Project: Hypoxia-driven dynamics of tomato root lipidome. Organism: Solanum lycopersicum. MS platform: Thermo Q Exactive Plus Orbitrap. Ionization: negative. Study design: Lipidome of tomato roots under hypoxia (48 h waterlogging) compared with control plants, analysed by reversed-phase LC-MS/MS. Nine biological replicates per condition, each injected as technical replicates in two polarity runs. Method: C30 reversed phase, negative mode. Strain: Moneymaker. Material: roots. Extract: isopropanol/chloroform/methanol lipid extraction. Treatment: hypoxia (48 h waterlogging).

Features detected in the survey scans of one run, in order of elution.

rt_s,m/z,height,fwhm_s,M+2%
1072,113.9248,3.3e5,3,-
1073,113.0234,2.1e5,9,-
1073,849.5887,8.3e4,9,22
1073,796.5864,8.3e4,9,17
1073,149.9357,3.3e5,83,-
1073,956.6137,1.1e5,10,27
1073,910.6235,9.5e4,9,21
1074,112.9802,1.7e5,6,-
1074,112.9444,1.3e5,3,-
1075,158.9897,1.1e5,7,-
1075,127.0387,5.9e4,10,-
1076,117.9349,4.8e5,2,-
1076,112.9453,1.8e5,12,-
1078,112.9804,1.8e5,6,-
1078,146.9223,8.5e4,32,-
1079,113.0225,1.7e5,5,-
1079,158.9897,1.0e5,6,-
1081,112.9803,1.5e5,7,-
1083,668.5838,1.3e5,8,12
1084,736.5712,1.4e5,8,13
1084,782.5610,1.2e5,8,-
1085,113.9248,3.2e5,3,-
1085,112.9453,1.7e5,16,-
1088,112.9802,1.7e5,13,-
1088,118.9351,8.9e4,43,-
1088,214.9087,5.7e4,15,-
1090,113.0233,2.1e5,3,-
1090,114.9327,2.7e5,98,-
1090,130.9277,1.5e5,79,-
1090,134.9205,9.7e4,42,-
1090,102.9305,6.9e4,17,-
1090,127.0387,6.6e4,10,-
1090,256.9062,6.3e4,11,-
1091,113.9248,4.4e5,6,-
1091,118.9228,3.4e5,17,-
1091,101.9323,2.4e5,97,-
1091,200.8581,2.2e5,14,-
1091,145.9300,1.7e5,127,-
1091,224.8798,1.5e5,173,-
1091,131.9143,1.5e5,95,-
1091,259.9006,1.3e5,12,-
1091,303.8984,7.9e4,20,-
1091,160.8916,7.8e4,51,-
1091,101.9227,7.0e4,26,-
1091,188.8870,6.7e4,102,-
1092,142.9278,3.8e5,27,-
1092,222.8777,3.7e5,172,-
1092,874.6629,2.4e5,13,-
1092,113.0226,2.0e5,8,-
1092,112.9803,1.7e5,9,-
1092,103.0386,1.3e5,199,-
1092,162.8924,1.1e5,103,-
1092,192.8896,5.5e4,12,-
1093,117.9177,2.6e5,11,-
1093,146.9206,1.8e5,16,-
1093,333.8559,7.2e4,15,-
1093,187.8880,7.2e4,17,-
1093,201.8584,5.9e4,12,-
1093,872.6370,8.7e4,10,-
1093,158.9677,6.8e4,38,-
1093,115.8788,6.2e4,17,-
1093,158.9092,6.1e4,17,-
1094,133.9223,3.7e5,29,-
1094,156.8938,8.5e4,36,-
1096,854.5916,3.2e5,12,-
1096,147.9200,7.8e4,315,-
1096,160.9344,7.6e4,19,-
1098,112.9801,2.0e5,10,-
1098,112.9453,1.6e5,6,-
1099,884.6387,2.7e5,11,23
1099,529.4627,1.1e5,14,-
1100,767.5850,3.7e5,11,5
1101,812.5717,4.6e5,12,-
1101,112.9466,9.3e4,4,-
1101,652.5868,7.2e4,11,-
1103,113.0230,2.1e5,9,-
1104,127.0387,6.6e4,8,-
1104,117.9177,2.1e5,8,-
1104,814.5766,1.0e5,12,-
1106,112.9801,1.8e5,12,-
1106,158.9675,6.1e4,15,-
1107,117.0544,5.8e4,110,-
1107,206.8827,5.6e4,71,-
1109,845.6008,5.7e4,11,-
1110,212.8490,7.3e4,39,-
1111,112.9803,2.0e5,8,-
1111,113.9248,3.1e5,5,-
1113,112.9458,1.8e5,7,-
1113,112.9805,1.9e5,7,-
1113,127.0387,6.1e4,9,-
1114,872.6387,3.4e5,12,-
1114,112.9444,1.3e5,3,-
1117,873.6425,2.0e5,11,-
1118,851.6042,9.2e4,10,-
1118,134.8937,2.6e5,4,-
1119,112.9808,1.7e5,5,-
1120,113.9248,3.3e5,8,-
1120,856.6519,1.0e5,12,-
1121,142.9278,2.8e5,16,-
1122,134.8933,4.3e5,8,-
